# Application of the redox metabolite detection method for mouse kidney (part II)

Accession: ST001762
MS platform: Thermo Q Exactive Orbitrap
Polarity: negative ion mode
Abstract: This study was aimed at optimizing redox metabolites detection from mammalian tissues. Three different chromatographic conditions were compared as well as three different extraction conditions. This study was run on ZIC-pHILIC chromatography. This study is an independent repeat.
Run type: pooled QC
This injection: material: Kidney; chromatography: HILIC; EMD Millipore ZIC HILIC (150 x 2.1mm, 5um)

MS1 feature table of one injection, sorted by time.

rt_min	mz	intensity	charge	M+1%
8.64	116.035	7.9e4	-	-
8.64	203.020	7.8e4	-	-
8.66	309.102	8.9e4	-	-
8.66	140.988	2.1e5	-	-
8.66	191.067	1.7e5	-	-
8.66	299.025	1.3e5	-	-
8.66	427.127	1.1e5	-	-
8.66	249.025	1.0e5	-	-
8.66	205.053	9.9e4	-	-
8.68	283.030	4.5e5	-	-
8.69	99.009	7.0e5	-	-
8.69	383.986	5.4e5	1	15
8.69	128.035	4.0e5	-	-
8.69	318.131	4.0e5	-	-
8.69	310.078	3.9e5	1	12
8.69	83.014	2.8e5	-	-
8.69	218.031	2.2e5	-	-
8.69	292.068	1.8e5	-	-
8.69	463.094	1.6e5	-	-
8.69	361.008	1.6e5	-	-
8.69	265.148	1.3e5	-	-
8.69	74.025	1.0e5	-	-
8.69	277.033	9.8e4	-	-
8.69	354.058	9.8e4	-	-
8.69	105.936	8.9e4	-	-
8.69	187.022	8.9e4	-	-
8.69	370.100	7.9e4	-	-
8.71	111.009	8.3e5	-	-
8.71	206.031	5.7e5	-	-
8.71	387.078	5.5e5	1	14
8.71	382.104	3.6e5	-	-
8.71	401.058	2.2e5	-	-
8.71	127.999	1.7e5	-	-
8.71	269.014	1.6e5	-	-
8.71	369.085	1.5e5	-	-
8.71	282.034	1.2e5	-	-
8.71	177.041	1.1e5	-	-
8.71	394.081	1.1e5	-	-
8.71	125.900	1.1e5	-	-
8.71	348.026	9.4e4	-	-
8.71	185.020	9.4e4	-	-
8.71	227.104	9.1e4	-	-
8.74	143.035	9.2e5	1	11
8.74	366.110	7.9e5	-	-
8.74	323.079	7.3e5	1	15
8.74	116.960	7.2e5	-	-
8.74	353.054	7.1e5	-	-
8.74	141.017	5.4e5	-	-
8.74	90.971	5.1e5	-	-
8.74	352.094	4.7e5	-	-
8.74	359.120	4.6e5	1	24
8.74	172.958	4.0e5	-	-
8.74	153.017	3.3e5	-	-
8.74	193.072	2.7e5	-	-
8.74	242.052	2.4e5	-	-
8.74	322.083	2.4e5	-	-
8.74	547.169	2.2e5	1	30
8.74	686.104	2.1e5	1	31
8.74	176.044	1.9e5	-	-
8.74	144.976	1.8e5	-	-
8.74	335.043	1.8e5	-	-
8.74	315.094	1.8e5	-	-
8.74	351.074	1.7e5	-	-
8.74	175.014	1.5e5	-	-
8.74	130.999	1.4e5	-	-
8.74	611.113	1.4e5	-	-
8.74	281.051	1.2e5	-	-
8.74	378.086	1.2e5	-	-
8.74	229.959	1.2e5	-	-
8.74	343.042	1.1e5	-	-
8.74	396.096	1.1e5	-	-
8.74	435.079	1.1e5	-	-
8.74	205.160	1.0e5	-	-
8.74	305.065	9.6e4	-	-
8.74	349.144	9.1e4	-	-
8.74	254.698	8.1e4	-	-
8.75	357.068	4.5e5	1	14
8.75	354.094	2.2e5	1	28
8.75	397.080	2.1e5	-	-
8.76	219.071	3.6e5	2	28
8.76	334.126	3.5e5	1	24
8.76	365.053	2.9e5	1	16
8.76	245.012	2.8e5	-	-
8.76	123.061	1.7e5	-	-
8.76	162.041	1.5e5	-	-
8.76	380.048	1.2e5	-	-
8.76	171.066	9.7e4	-	-
8.76	222.044	8.0e4	-	-
8.76	224.065	7.9e4	-	-
8.76	319.135	7.8e4	-	-
8.78	346.090	1.2e5	-	-
8.78	406.737	1.2e5	-	-
8.78	339.074	1.1e5	-	-
8.78	378.073	4.1e5	-	-
8.78	163.074	3.8e5	-	-
8.78	130.023	3.3e5	-	-
8.78	465.028	3.1e5	-	-
8.78	610.611	2.7e5	-	-
8.78	333.047	1.9e5	-	-
8.78	353.993	1.5e5	-	-
